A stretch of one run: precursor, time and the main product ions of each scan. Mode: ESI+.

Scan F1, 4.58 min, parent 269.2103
80.053 9
81.071 11
83.085 16
93.068 7
95.084 4
98.029 7
102.088 7
107.087 7
109.104 5
121.104 7
135.041 5
136.933 6
143.109 5
165.169 5
171.090 4
173.137 8
194.991 4
209.188 7
213.001 4
214.982 5
224.237 11
228.978 5
236.237 5
245.187 7
254.149 6
254.248 100
267.211 6
269.209 57

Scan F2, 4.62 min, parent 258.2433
86.058 3
95.048 3
109.103 2
139.080 1
174.129 3
174.987 2
182.093 2
197.012 2
205.179 2
212.232 3
230.247 30
231.256 4
239.179 2
240.231 16
241.238 3
242.176 3
243.167 1
244.789 3
258.244 100

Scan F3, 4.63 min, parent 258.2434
81.072 1
83.051 1
85.065 1
109.027 1
115.071 1
117.073 1
133.070 2
139.112 1
166.041 1
187.109 1
212.236 4
213.238 1
228.901 1
230.250 37
231.253 3
236.136 2
239.202 1
240.231 12
241.238 2
248.196 1
255.773 1
258.244 100

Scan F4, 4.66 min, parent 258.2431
84.905 2
85.102 3
90.059 1
91.061 1
93.072 1
103.075 2
113.071 2
123.118 1
166.952 1
173.152 1
177.054 1
193.135 1
202.107 1
212.195 2
212.241 3
213.248 1
221.008 1
223.070 1
230.210 3
230.247 61
231.194 1
231.252 8
237.104 1
240.162 2
240.234 22
241.241 3
245.002 2
258.243 100

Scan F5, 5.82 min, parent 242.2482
83.080 2
85.098 1
116.106 2
119.087 1
137.924 1
159.908 1
161.097 2
199.134 1
242.248 100

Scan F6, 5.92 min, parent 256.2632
88.075 7
95.086 2
137.106 2
172.167 1
179.183 1
191.995 1
195.132 1
213.151 3
214.254 2
216.251 1
226.052 1
256.262 100

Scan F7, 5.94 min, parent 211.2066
78.884 8
81.071 61
83.084 11
85.102 44
95.087 100
99.079 16
99.116 11
109.101 21
115.109 10
121.104 14
123.115 5
211.205 14

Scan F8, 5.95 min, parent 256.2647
88.077 12
150.968 3
179.069 3
214.246 3
238.190 3
256.263 100

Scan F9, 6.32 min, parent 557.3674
81.071 1
89.063 1
121.103 1
135.120 1
261.133 1
275.112 2
283.265 1
284.266 1
301.129 2
315.306 1
319.136 11
320.141 1
321.144 1
499.363 7
500.362 2
513.338 1
554.419 1
555.396 1
555.439 1
555.525 1
557.367 100

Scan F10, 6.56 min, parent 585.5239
79.073 1
89.079 2
101.134 1
107.113 1
109.124 1
119.111 1
133.114 2
161.171 1
175.134 1
177.150 2
221.191 1
227.254 1
283.323 7
284.326 1
291.334 1
298.216 2
299.220 1
311.362 11
312.360 4
359.252 1
413.346 1
441.353 1
441.374 1
469.420 1
525.498 1
583.503 6
584.003 3
585.523 100

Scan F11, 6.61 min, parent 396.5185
79.092 2
81.109 2
83.086 2
85.102 2
87.863 2
93.114 2
97.109 2
99.031 2
99.135 2
111.135 2
112.126 3
122.137 3
123.167 1
132.159 100
133.162 7
135.174 2
155.135 2
171.191 3
184.154 2
214.215 2
252.205 2
269.273 2
272.324 2
307.269 2
355.421 2
377.343 2
394.478 4

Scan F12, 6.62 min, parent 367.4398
81.108 4
86.100 2
88.067 2
93.113 4
99.107 3
109.148 2
123.165 2
139.175 4
143.044 2
147.179 3
149.176 4
150.193 2
154.146 2
170.186 2
171.210 2
176.225 2
185.179 2
187.227 3
229.290 2
259.312 3
264.329 2
265.254 2
319.157 1
319.352 2
323.312 2
367.442 100

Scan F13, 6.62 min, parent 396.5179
81.106 5
85.065 10
118.065 4
132.127 4
132.159 100
133.166 9
134.172 2
135.173 6
138.154 4
151.181 4
156.140 2
159.181 2
173.203 3
192.174 2
203.161 2
212.199 3
217.201 3
227.276 2
234.173 2
245.177 2
266.309 2
268.281 3
341.416 2
354.428 2
364.431 3
368.408 3
394.373 5

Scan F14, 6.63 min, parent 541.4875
87.062 1
89.080 2
95.108 1
109.122 1
113.083 1
121.126 1
133.116 2
149.167 1
171.173 1
175.141 1
177.152 1
200.214 1
221.180 1
227.247 1
283.325 2
311.360 12
312.365 3
313.371 1
361.385 1
397.335 1
398.352 1
539.468 10
539.530 1
539.969 5
541.488 100

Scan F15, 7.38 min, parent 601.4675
81.071 1
109.099 2
115.114 1
129.068 1
145.097 1
185.153 2
227.201 4
283.266 1
598.445 4
599.416 100
601.466 95

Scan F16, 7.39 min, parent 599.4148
84.082 1
85.100 1
105.072 1
121.104 1
130.075 1
133.086 2
135.120 2
149.030 1
177.108 1
178.120 1
227.199 4
247.247 1
281.187 1
311.287 1
313.297 1
315.148 1
330.303 1
356.253 1
417.366 1
418.383 1
553.406 1
554.405 1
579.493 2
580.471 1
596.512 1
597.432 9
597.561 1
599.414 100

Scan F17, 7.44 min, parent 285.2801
75.047 21
83.086 35
89.061 38
93.075 13
95.088 29
96.088 10
109.101 28
115.079 13
117.092 41
121.103 10
124.126 10
125.096 11
132.110 13
157.131 15
163.134 9
181.901 13
187.169 17
191.164 7
201.193 6
207.110 15
215.197 14
265.249 9
285.276 100

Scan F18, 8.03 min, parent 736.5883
81.070 1
171.138 54
172.141 4
199.171 5
227.201 100
228.205 19
229.207 1
255.231 8
256.238 1
283.263 54
284.268 11
285.269 1
733.499 1
736.593 48

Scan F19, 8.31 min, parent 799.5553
117.093 7
156.100 2
173.154 2
175.134 2
199.169 2
227.201 16
228.095 2
228.204 1
233.177 2
255.233 9
297.281 4
321.247 2
337.241 1
363.160 2
457.274 2
487.329 2
545.330 10
546.331 3
573.358 10
574.364 5
601.396 2
641.427 2
657.429 3
658.425 3
795.602 2
796.601 2
797.600 3
799.555 100

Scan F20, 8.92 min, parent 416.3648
97.054 2
97.104 3
98.108 3
107.047 2
116.059 3
121.063 3
121.101 2
122.072 8
123.085 3
135.088 3
150.069 14
151.076 100
152.081 5
170.176 2
173.097 2
174.112 2
175.112 2
177.090 7
178.091 4
187.109 2
191.108 21
192.113 2
222.861 2
318.198 3
387.330 3
413.375 3
414.381 5
416.367 79

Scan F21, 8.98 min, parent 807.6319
79.056 1
89.060 1
95.087 1
117.091 4
171.138 2
175.134 1
197.118 4
199.134 3
199.169 6
227.201 100
228.136 1
228.204 15
229.208 2
255.232 47
256.236 8
257.240 2
283.263 97
284.266 21
285.268 1
311.297 6
312.299 3
339.323 3
415.340 1
803.611 3
804.593 2

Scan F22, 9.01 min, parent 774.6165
83.086 1
227.201 100
228.204 15
283.263 1
309.279 83
310.283 17
311.287 2
312.297 1
770.585 78
771.587 47
772.589 9

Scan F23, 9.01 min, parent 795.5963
117.091 1
227.201 9
228.205 3
255.233 3
256.235 1
283.264 7
284.267 2
309.281 2
310.283 2
311.292 1
513.341 1
791.636 1
792.656 8
793.657 4
795.597 100

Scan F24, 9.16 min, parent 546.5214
79.056 5
81.076 3
82.066 5
83.051 7
83.087 4
97.084 2
109.103 3
121.100 3
135.115 3
196.190 3
219.212 2
241.219 2
252.259 8
262.251 8
264.203 2
264.268 100
265.271 18
282.280 11
311.298 3
345.279 2
478.412 2
504.465 3
516.511 8
517.512 4
528.511 9
529.513 2
530.506 3
546.529 20

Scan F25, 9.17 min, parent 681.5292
127.039 1
250.256 1
283.265 1
309.275 1
310.286 1
311.298 1
315.200 1
349.295 1
422.374 1
445.914 1
492.455 1
499.370 1
509.375 1
536.504 1
543.466 1
583.955 2
587.746 2
623.383 1
660.588 1
662.347 1
663.797 1
664.620 2
668.621 1
673.044 1
678.382 1
678.581 1
679.570 1
681.527 100

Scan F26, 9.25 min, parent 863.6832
85.100 1
157.152 2
165.167 1
227.200 65
228.205 8
247.240 1
255.232 62
256.235 6
271.226 1
281.741 1
283.263 44
284.265 12
285.270 1
286.100 1
300.279 2
311.295 100
312.298 28
314.307 1
339.317 2
346.137 1
355.324 3
359.277 1
387.321 1
460.229 1
639.530 1

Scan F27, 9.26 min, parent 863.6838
95.086 1
108.908 1
227.201 72
228.205 11
239.147 1
255.233 45
256.235 9
257.239 2
283.264 55
284.267 7
285.266 1
311.295 100
312.299 21
313.303 3
327.291 2
356.331 1
359.285 1
387.319 1
416.213 1
444.198 1
444.368 1
533.254 2

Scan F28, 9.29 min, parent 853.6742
136.027 1
255.229 1
283.266 3
311.296 3
312.298 1
697.483 1
849.646 1
849.731 2
851.610 1
851.659 1
853.674 100

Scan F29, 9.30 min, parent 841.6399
227.193 1
255.232 2
256.235 1
283.264 2
284.270 1
311.296 1
312.302 1
837.693 3
838.696 1
841.641 100

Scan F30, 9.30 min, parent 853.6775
283.262 2
284.272 1
311.296 4
312.299 2
313.295 1
597.430 1
807.989 1
849.648 1
849.721 2
850.719 1
853.676 100

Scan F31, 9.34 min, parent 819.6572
109.102 2
227.200 97
228.204 13
255.232 75
256.236 13
257.243 1
283.264 81
284.265 13
311.295 100
312.298 16
313.300 3
360.283 1

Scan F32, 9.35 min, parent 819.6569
95.086 2
109.101 1
133.090 2
227.201 100
228.206 14
255.232 62
256.237 9
257.236 2
283.263 58
284.266 12
311.295 98
312.300 19
313.296 2

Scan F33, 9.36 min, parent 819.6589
227.201 100
228.205 14
229.212 2
255.233 45
256.236 4
283.265 45
284.219 1
284.266 7
311.296 98
312.299 22
313.302 2
355.322 2
359.282 1
638.610 1

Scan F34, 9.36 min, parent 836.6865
77.042 1
81.070 1
85.102 3
95.086 2
101.096 1
182.897 1
227.158 1
227.202 100
228.204 9
229.202 1
235.985 1
255.234 40
256.237 6
283.265 55
284.268 23
285.274 1
311.297 97
312.300 38
313.308 2
357.354 1
416.359 1
557.366 4
641.458 2
752.748 1
819.640 1
819.676 1
834.648 2
836.683 72

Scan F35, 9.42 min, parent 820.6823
83.085 4
164.149 4
175.133 5
186.078 4
199.127 3
227.198 15
240.268 4
255.230 33
256.232 17
264.265 12
265.262 5
283.262 41
284.273 6
285.152 3
300.286 4
309.280 8
311.293 24
312.292 18
355.315 4
378.379 3
638.627 7
642.685 5
656.626 11
657.614 8
816.633 3
817.542 4
818.665 7
820.679 100

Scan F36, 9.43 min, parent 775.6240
85.104 2
95.085 3
99.101 1
111.093 1
111.116 2
113.071 1
123.117 3
151.151 2
222.142 2
227.199 91
228.204 18
229.202 3
253.216 1
255.231 93
256.235 19
277.253 1
283.262 100
284.263 14
311.295 67
312.298 11
313.294 4
340.329 1
344.299 2
466.924 2
471.337 1
663.458 2
773.027 1
773.562 1

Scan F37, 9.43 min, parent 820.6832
81.071 4
85.099 4
87.044 4
99.084 5
123.115 4
227.199 38
229.209 5
255.229 32
256.236 16
265.252 4
271.283 4
282.281 6
283.270 12
284.266 4
286.277 4
309.281 15
310.280 11
311.264 5
311.295 41
312.292 8
435.233 4
574.501 4
576.309 4
638.593 4
656.610 11
657.619 15
818.667 14
820.685 100

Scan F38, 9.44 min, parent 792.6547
83.086 3
117.094 3
123.116 2
227.201 100
228.205 22
255.232 25
256.235 4
283.261 45
284.268 7
310.202 2
311.106 2
311.292 72
312.107 4
312.296 9
313.279 2
313.309 2
327.289 3
443.397 4
456.269 2
510.347 2
513.341 8
597.426 2
620.621 2
747.483 3
789.438 2
792.651 34

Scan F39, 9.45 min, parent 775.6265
81.071 3
85.104 2
95.086 2
103.019 2
111.117 2
113.072 3
173.132 2
199.168 2
225.181 1
227.154 1
227.202 100
228.203 12
229.209 2
255.058 2
255.230 70
256.239 7
257.242 3
283.262 67
284.263 7
285.268 1
309.272 2
311.293 99
312.295 20
313.298 3
327.280 2
372.316 2
501.352 1
753.650 2

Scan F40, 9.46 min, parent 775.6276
97.098 3
103.074 4
125.132 4
158.024 1
188.132 2
199.173 6
226.949 1
227.154 3
227.199 62
228.202 8
229.200 4
255.231 33
256.226 2
283.262 38
283.811 1
284.266 5
293.283 2
310.280 2
311.074 2
311.293 100
311.388 1
312.301 12
314.315 3
339.293 3
471.348 2
733.462 1
759.664 2

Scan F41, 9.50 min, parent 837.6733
109.102 1
165.160 1
213.122 1
283.257 2
311.287 3
312.297 3
313.302 1
317.153 1
347.304 1
431.254 1
460.119 1
527.383 1
528.376 1
592.400 1
599.449 1
601.522 1
834.709 1
835.103 1
836.019 1
837.676 100

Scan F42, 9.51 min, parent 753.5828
255.233 1
283.263 1
311.294 1
312.299 1
497.345 1
751.461 1
751.634 1
753.584 100

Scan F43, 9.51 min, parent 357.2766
89.058 9
105.071 28
121.099 15
131.082 14
133.103 37
135.084 25
142.124 12
147.114 11
148.118 9
163.146 14
173.134 17
189.166 16
193.120 5
201.165 32
237.185 19
261.177 14
357.278 100

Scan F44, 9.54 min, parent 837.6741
115.079 1
254.186 1
287.110 2
311.258 2
311.290 1
312.305 3
312.691 1
550.430 1
553.304 2
553.382 1
680.410 2
741.189 1
769.277 1
825.373 1
830.088 1
831.589 1
833.492 1
834.430 2
834.708 1
835.564 1
837.677 100

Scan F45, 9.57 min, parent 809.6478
227.200 2
264.265 3
269.240 1
270.078 1
282.280 1
283.273 2
284.266 1
311.297 2
312.280 1
447.334 1
464.503 1
525.382 1
527.489 1
621.154 1
632.621 1
642.463 1
649.820 1
721.576 1
731.496 1
746.650 1
795.226 1
795.667 1
797.401 1
804.620 1
806.072 1
806.633 2
807.701 1
809.643 100

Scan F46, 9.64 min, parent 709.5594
140.081 1
255.231 1
282.283 1
310.296 1
312.295 1
327.073 1
422.092 1
426.301 1
644.776 1
692.665 1
696.639 1
706.227 1
706.482 1
706.725 1
707.407 1
709.556 100

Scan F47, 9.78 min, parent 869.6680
255.222 1
283.266 5
284.267 2
310.131 1
312.302 1
364.268 1
430.204 1
433.432 1
434.250 1
445.246 1
448.229 1
474.247 1
517.225 1
532.965 1
560.229 1
585.403 1
587.406 1
592.268 1
593.289 3
613.430 1
667.083 1
789.372 1
806.701 1
865.685 1
866.702 1
867.670 1
868.083 1
869.668 100

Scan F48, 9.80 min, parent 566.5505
82.067 4
83.040 1
96.081 3
107.086 1
113.116 1
121.104 1
157.166 1
195.217 1
236.234 3
252.269 9
253.267 1
264.268 100
265.270 20
265.322 1
266.273 4
280.293 1
282.277 13
283.280 4
285.297 1
292.297 7
293.300 3
310.297 1
518.526 4
530.527 4
531.542 2
548.537 34
549.542 8
550.544 1

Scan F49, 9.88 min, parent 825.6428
253.136 1
283.261 3
284.270 1
312.305 1
367.273 1
452.313 1
544.393 1
821.532 1
821.689 2
822.642 2
822.703 2
823.616 2
823.827 1
825.642 100

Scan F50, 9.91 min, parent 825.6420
283.263 3
284.266 2
569.401 1
821.695 1
825.642 100

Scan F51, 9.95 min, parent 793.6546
115.113 1
132.852 1
203.103 1
233.963 1
262.195 2
311.294 3
312.293 1
387.272 2
445.269 1
446.971 1
509.271 1
509.391 1
528.257 1
609.277 1
615.567 1
638.474 1
646.609 1
698.741 1
770.765 1
775.763 2
781.429 1
785.615 1
788.372 1
790.719 1
790.906 2
791.528 1
791.698 2
793.656 100

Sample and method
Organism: Homo sapiens
MS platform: maXis
Study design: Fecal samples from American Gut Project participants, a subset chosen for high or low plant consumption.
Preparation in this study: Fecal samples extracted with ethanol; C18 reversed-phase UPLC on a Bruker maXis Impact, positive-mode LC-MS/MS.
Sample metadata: extract: ethanol; method: C18 RP-UPLC, Bruker maXis Impact, positive mode; material: feces
Title: AGP high/low plant consumption subset
